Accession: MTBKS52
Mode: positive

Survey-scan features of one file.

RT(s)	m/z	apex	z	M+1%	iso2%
43	482.822	3.6e1	-	-	-
43	872.735	3.4e1	-	-	-
43	841.759	3.1e1	1	78	-
43	110.268	2.7e1	-	-	-
43	232.919	2.7e1	-	-	-
43	398.811	2.4e1	-	-	-
43	267.924	1.9e1	-	-	-
43	866.773	1.8e1	-	-	-
43	244.864	7.0e1	-	-	-
43	613.827	6.8e1	-	-	-
43	269.941	6.5e1	-	-	-
43	557.818	6.2e1	-	-	-
43	703.722	6.1e1	-	-	-
43	129.030	6.0e1	-	-	-
43	442.854	5.1e1	-	-	-
43	300.890	4.8e1	-	-	-
43	785.750	4.4e1	-	-	-
43	263.924	4.2e1	-	-	-
43	445.802	3.9e1	-	-	-
43	901.717	3.8e1	-	-	-
43	583.852	3.1e1	-	-	-
43	110.323	2.7e1	-	-	-
43	871.744	2.7e1	-	-	-
43	330.837	2.5e1	-	-	-
43	110.683	2.5e1	-	-	-
43	369.857	2.4e1	-	-	-
43	354.916	2.4e1	-	-	-
43	600.764	2.1e1	-	-	-
44	412.896	6.2e1	-	-	-
44	301.891	5.2e1	-	-	-
44	483.823	4.3e1	-	-	-
44	585.838	3.3e1	-	-	-
44	130.021	3.0e1	-	-	-
44	115.993	3.0e1	-	-	-
44	113.017	1.8e1	-	-	-
47	276.865	8.1e1	-	-	-
48	207.889	8.0e1	-	-	-
48	1088.347	6.2e1	-	-	-
50	134.048	8.4e1	-	-	-
50	446.732	7.4e1	-	-	-
